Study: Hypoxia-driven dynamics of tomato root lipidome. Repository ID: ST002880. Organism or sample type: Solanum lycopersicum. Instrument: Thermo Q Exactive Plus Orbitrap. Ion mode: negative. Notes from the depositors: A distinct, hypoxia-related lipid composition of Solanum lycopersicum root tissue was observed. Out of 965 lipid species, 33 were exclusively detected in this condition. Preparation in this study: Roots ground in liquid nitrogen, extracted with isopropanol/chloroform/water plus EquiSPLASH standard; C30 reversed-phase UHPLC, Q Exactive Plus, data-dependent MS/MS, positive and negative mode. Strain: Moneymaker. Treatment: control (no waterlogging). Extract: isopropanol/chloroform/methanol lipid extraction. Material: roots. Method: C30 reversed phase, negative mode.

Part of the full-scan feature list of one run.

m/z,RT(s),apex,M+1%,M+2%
178.977,4,4.2e5,-,-
154.973,4,3.5e5,-,-
207.931,4,3.2e5,-,-
152.977,4,1.7e5,-,-
174.925,9,1.2e5,-,-
129.935,9,1.1e5,-,-
134.921,9,1.0e5,-,-
115.878,9,6.7e4,-,-
101.940,10,2.3e5,-,-
101.923,10,1.3e5,-,-
102.931,10,7.9e4,-,-
144.917,10,6.3e4,-,-
117.935,10,3.4e5,-,-
101.932,10,3.0e5,-,-
131.914,10,2.9e5,-,-
130.928,10,1.6e5,-,-
117.918,11,3.6e5,-,-
258.909,11,5.6e4,-,-
133.922,12,4.6e5,-,-
100.925,12,4.5e5,-,-
257.909,12,4.4e5,-,-
303.899,12,2.8e5,27,7
213.918,12,2.2e5,-,-
119.923,12,1.1e5,-,-
156.980,12,1.0e5,-,-
106.040,12,6.2e4,-,-
371.886,12,6.2e4,-,-
213.910,13,1.1e5,-,-
115.915,13,8.4e4,-,-
187.926,13,8.0e4,-,-
179.891,14,1.6e5,-,-
168.835,15,1.0e5,-,-
132.867,16,2.6e5,-,-
134.864,16,1.6e5,-,-
230.956,17,6.7e4,-,-
158.892,17,6.4e4,-,-
219.878,18,6.2e4,-,-
204.956,18,5.4e4,-,-
113.023,21,1.2e5,-,-
197.807,21,1.0e5,-,-
197.807,25,2.1e5,-,-
207.836,25,1.9e5,-,-
195.810,25,1.7e5,-,-
172.829,25,1.0e5,-,-
153.868,25,9.6e4,-,-
112.981,25,6.9e4,-,-
209.833,25,6.3e4,-,-
255.822,25,5.6e4,-,-
106.040,28,5.6e4,-,-
222.878,30,1.1e5,-,-
158.892,30,6.8e4,-,-
216.879,30,6.2e4,-,-
144.979,30,5.3e4,-,-
115.960,31,7.1e4,-,-
220.877,33,6.9e4,-,-
165.893,33,1.6e5,-,-
205.839,33,1.6e5,-,-
207.836,33,1.5e5,-,-
153.867,33,1.0e5,-,-
231.884,33,6.4e4,-,-
155.865,33,6.3e4,-,-
112.980,33,5.6e4,-,-
100.925,36,3.6e5,-,-
160.934,36,1.2e5,-,-
115.915,36,8.0e4,-,-
115.879,36,6.9e4,-,-
144.866,36,5.7e4,-,-
106.040,36,5.7e4,-,-
156.980,38,1.3e5,-,-
144.916,42,5.7e4,-,-
113.925,43,5.2e5,-,-
340.860,43,5.8e4,-,-
341.857,43,1.2e5,-,-
199.850,44,3.5e5,24,19
342.855,44,1.6e5,-,-
115.924,44,8.8e4,-,-
130.928,45,1.8e5,-,-
258.901,46,3.3e5,-,-
146.922,46,1.8e5,-,-
142.928,46,4.5e5,-,-
200.858,46,2.6e5,-,-
259.901,46,8.1e4,-,-
115.916,46,7.2e4,-,-
144.917,46,5.7e4,-,-
115.915,47,7.9e4,-,-
244.849,47,6.0e4,-,-
144.917,47,5.9e4,-,-
106.040,48,7.1e4,-,-
205.839,48,1.3e5,-,-
207.836,48,9.9e4,-,-
112.998,48,7.1e4,-,-
183.897,50,1.4e5,-,-
165.836,50,1.3e5,-,-
335.099,51,2.6e5,-,-
230.030,51,2.3e5,-,-
112.980,51,2.2e5,-,-
112.945,51,2.1e5,-,-
112.981,51,2.0e5,-,-
134.864,51,1.9e5,-,-
128.911,51,1.5e5,-,-
474.177,51,1.2e5,-,-
163.839,51,1.2e5,-,-
160.978,51,8.5e4,-,-
159.029,51,8.1e4,-,-
202.892,53,5.1e5,-,-
166.860,53,4.9e5,-,-
244.877,53,4.7e5,-,-
191.019,53,4.6e5,-,-
338.867,53,4.5e5,-,-
242.790,53,4.4e5,-,-
364.096,53,4.4e5,-,-
272.877,53,4.4e5,-,-
328.838,53,4.0e5,-,-
354.841,53,3.7e5,-,-
252.819,53,3.5e5,-,-
246.874,53,3.5e5,-,-
250.822,53,3.5e5,-,-
276.825,53,3.3e5,-,-
210.982,53,3.2e5,-,-
150.886,53,3.1e5,-,-
455.169,53,3.1e5,-,-
145.013,53,3.0e5,-,-
132.867,53,3.0e5,-,-
256.903,53,3.0e5,-,-
236.845,53,3.0e5,-,-
234.848,53,2.9e5,-,-
346.810,53,2.8e5,-,-
450.207,53,2.8e5,-,-
358.130,53,2.8e5,-,-
348.101,53,2.7e5,-,-
228.993,53,2.7e5,-,-
238.931,53,2.7e5,-,-
364.870,53,2.7e5,-,-
377.146,53,2.5e5,-,-
188.915,53,2.4e5,-,-
192.863,53,2.3e5,-,-
374.125,53,2.2e5,-,-
340.864,53,2.0e5,-,-
237.025,53,1.9e5,-,-
213.963,53,1.8e5,-,-
128.963,53,1.8e5,-,-
555.165,53,1.7e5,-,-
332.922,53,1.6e5,-,-
333.193,53,1.6e5,-,-
403.140,53,1.5e5,-,-
314.862,53,1.5e5,-,-
214.919,53,1.4e5,-,-
427.156,53,1.3e5,-,-
160.915,53,1.3e5,-,-
128.962,53,1.0e5,-,-
170.943,55,5.2e5,-,-
369.132,55,4.3e5,-,-
355.102,55,4.0e5,-,-
358.083,55,3.9e5,-,-
344.812,55,3.8e5,-,-
385.114,55,3.8e5,-,-
248.960,55,3.6e5,-,-
425.159,55,3.4e5,-,-
278.822,55,3.4e5,-,-
348.054,55,3.4e5,-,-
421.173,55,3.2e5,-,-
330.836,55,3.0e5,-,-
467.204,55,2.9e5,-,-
288.851,55,2.8e5,-,-
483.200,55,2.8e5,-,-
453.154,55,2.5e5,-,-
405.141,55,2.5e5,-,-
356.838,55,2.4e5,-,-
427.173,55,2.3e5,-,-
266.796,55,2.3e5,-,-
412.800,55,2.2e5,-,-
601.228,55,2.1e5,-,-
215.032,55,2.1e5,-,-
495.200,55,2.1e5,-,-
411.143,55,2.1e5,-,-
375.167,55,2.0e5,-,-
497.216,55,1.9e5,-,-
130.058,55,1.9e5,-,-
351.131,55,1.8e5,-,-
421.091,55,1.8e5,-,-
304.833,55,1.8e5,-,-
481.184,55,1.8e5,-,-
122.925,55,1.8e5,-,-
178.886,55,1.7e5,-,-
391.081,55,1.7e5,-,-
371.136,55,1.6e5,-,-
228.903,55,1.6e5,-,-
137.034,55,1.6e5,-,-
381.132,55,1.6e5,-,-
370.815,55,1.6e5,-,-
565.192,55,1.5e5,-,-
248.093,55,1.5e5,-,-
367.116,55,1.4e5,-,-
489.198,55,1.3e5,-,-
282.907,55,1.3e5,-,-
563.271,55,1.2e5,-,-
299.091,55,1.1e5,-,-
339.233,55,9.8e4,-,-
475.181,55,9.8e4,-,-
174.004,55,9.4e4,-,-
463.183,56,5.0e5,26,-
157.050,56,3.7e5,-,-
309.120,56,2.2e5,-,-
225.061,56,1.8e5,-,-
240.028,56,1.7e5,-,-
296.082,56,1.5e5,-,-
179.055,56,1.4e5,-,-
439.138,56,1.1e5,-,-
250.057,56,1.1e5,-,-
410.075,56,1.0e5,-,-
389.146,56,1.0e5,-,-
321.146,58,4.9e5,-,-
505.230,58,3.6e5,-,-
507.245,58,3.5e5,-,-
186.113,58,3.5e5,-,-
261.134,58,3.1e5,-,-
463.219,58,2.8e5,-,-
196.025,58,2.3e5,-,-
451.183,58,2.1e5,-,-
419.157,58,2.0e5,-,-
469.221,58,1.9e5,-,-
172.024,58,1.8e5,-,-
255.090,58,1.7e5,-,-
127.039,58,1.6e5,-,-
363.131,58,1.5e5,-,-
515.174,58,1.5e5,-,-
211.061,58,1.2e5,-,-
165.018,58,1.2e5,-,-
101.023,58,9.2e4,-,-
177.019,59,4.8e5,-,-
149.023,59,4.5e5,-,-
229.108,59,4.5e5,-,-
201.076,59,4.5e5,-,-
303.109,59,4.3e5,-,-
112.988,59,4.0e5,-,-
117.018,59,3.8e5,-,-
163.024,59,3.7e5,-,-
241.108,59,3.5e5,-,-
231.087,59,3.4e5,-,-
437.203,59,3.4e5,-,-
433.172,59,3.4e5,-,-
271.119,59,3.3e5,-,-
167.034,59,3.3e5,-,-
337.151,59,3.2e5,-,-
265.120,59,3.2e5,-,-
491.214,59,3.2e5,-,-
147.065,59,3.2e5,-,-
365.137,59,3.1e5,-,-
301.120,59,3.0e5,-,-
345.156,59,3.0e5,-,-
331.140,59,2.9e5,-,-
301.072,59,2.8e5,-,-
203.092,59,2.7e5,-,-
214.144,59,2.7e5,-,-
351.122,59,2.7e5,-,-
113.023,59,2.7e5,-,-
122.023,59,2.6e5,-,-
305.125,59,2.6e5,-,-
278.088,59,2.6e5,-,-
307.096,59,2.6e5,-,-
445.172,59,2.5e5,-,-
431.192,59,2.5e5,-,-
247.082,59,2.5e5,-,-
245.103,59,2.4e5,-,-
279.100,59,2.4e5,-,-
179.034,59,2.3e5,-,-
193.050,59,2.3e5,-,-
293.080,59,2.2e5,-,-
391.162,59,2.2e5,-,-
477.199,59,2.1e5,-,-
475.219,59,2.1e5,-,-
295.067,59,2.1e5,-,-
361.151,59,2.0e5,-,-
389.182,59,2.0e5,-,-
154.014,59,2.0e5,-,-
359.172,59,2.0e5,-,-
535.276,59,2.0e5,-,-
249.062,59,1.9e5,-,-
263.114,59,1.9e5,-,-
335.127,59,1.9e5,-,-
343.140,59,1.9e5,-,-
419.193,59,1.9e5,-,-
268.060,59,1.9e5,-,-
203.056,59,1.8e5,-,-
189.076,59,1.8e5,-,-
651.287,59,1.8e5,-,-
257.082,59,1.7e5,-,-
337.142,59,1.7e5,-,-
161.081,59,1.7e5,-,-
183.065,59,1.7e5,-,-
507.209,59,1.7e5,-,-
237.077,59,1.6e5,-,-
431.229,59,1.6e5,-,-
403.198,59,1.6e5,-,-
283.119,59,1.6e5,-,-
209.045,59,1.6e5,-,-
445.208,59,1.5e5,-,-
299.115,59,1.5e5,-,-
387.203,59,1.5e5,-,-
275.150,59,1.4e5,-,-
136.039,59,1.4e5,-,-
533.260,59,1.4e5,-,-
333.112,59,1.4e5,-,-
154.050,59,1.4e5,-,-
291.135,59,1.3e5,-,-
417.177,59,1.3e5,-,-
162.019,59,1.3e5,-,-
225.077,59,1.3e5,-,-
359.134,59,1.3e5,-,-
451.220,59,1.3e5,-,-
489.234,59,1.3e5,-,-
415.198,59,1.2e5,-,-
523.239,59,1.2e5,-,-
321.111,59,1.2e5,-,-
405.177,59,1.2e5,-,-
214.108,59,1.2e5,-,-
373.151,59,1.1e5,-,-
547.239,59,1.0e5,-,-
197.081,61,5.2e5,-,-
611.256,61,5.0e5,34,-
257.140,61,4.9e5,-,-
175.097,61,4.8e5,-,-
625.272,61,4.8e5,-,-
583.261,61,4.6e5,-,-
231.160,61,4.5e5,-,-
157.086,61,4.3e5,-,-
303.145,61,4.1e5,-,-
117.054,61,4.1e5,-,-
165.055,61,4.0e5,-,-
479.214,61,3.9e5,32,-
393.178,61,3.8e5,-,-
285.135,61,3.6e5,-,-
259.119,61,3.5e5,-,-
261.098,61,3.5e5,-,-
285.171,61,3.4e5,-,-
238.072,61,3.3e5,-,-
207.066,61,3.3e5,-,-
341.197,61,3.3e5,-,-
209.081,61,3.2e5,-,-
347.172,61,3.1e5,-,-
213.076,61,3.0e5,-,-
245.139,61,2.9e5,-,-
331.123,61,2.9e5,-,-
155.070,61,2.7e5,-,-
143.070,61,2.6e5,-,-
167.107,61,2.5e5,-,-
195.102,61,2.5e5,-,-
271.155,61,2.4e5,-,-
231.124,61,2.4e5,-,-
243.087,61,2.4e5,-,-
103.039,61,2.4e5,-,-
333.156,61,2.3e5,-,-
327.182,61,2.2e5,-,-
287.114,61,2.2e5,-,-
301.130,61,2.2e5,-,-
168.029,61,2.2e5,-,-
343.176,61,2.2e5,-,-
273.135,61,2.2e5,-,-
166.050,61,2.2e5,-,-
163.039,61,2.2e5,-,-
273.090,61,2.1e5,-,-
275.114,61,2.1e5,-,-
343.213,61,2.1e5,-,-
155.107,61,2.1e5,-,-
291.145,61,2.0e5,-,-
461.203,61,2.0e5,-,-
653.303,61,2.0e5,-,-
375.203,61,2.0e5,-,-
247.119,61,1.9e5,-,-
299.186,61,1.9e5,-,-
357.192,61,1.9e5,-,-
273.098,61,1.9e5,-,-
259.155,61,1.9e5,-,-
311.150,61,1.8e5,-,-
279.160,61,1.8e5,-,-
253.108,61,1.8e5,-,-
417.214,61,1.7e5,-,-
521.224,61,1.7e5,-,-
115.039,61,1.7e5,-,-
233.103,61,1.7e5,-,-
309.112,61,1.7e5,-,-
373.187,61,1.7e5,-,-
267.124,61,1.6e5,-,-
297.135,61,1.6e5,-,-
335.162,61,1.6e5,-,-
195.066,61,1.6e5,-,-
179.071,61,1.6e5,-,-
305.161,61,1.5e5,-,-
509.224,61,1.5e5,-,-
401.182,61,1.5e5,-,-
319.140,61,1.5e5,-,-
165.030,61,1.3e5,-,-
355.177,61,1.3e5,-,-
167.070,61,1.3e5,-,-
387.167,61,1.3e5,-,-
399.239,61,1.2e5,-,-
411.160,61,1.2e5,-,-
219.123,61,1.2e5,-,-
407.193,61,1.2e5,-,-
345.192,61,1.2e5,-,-
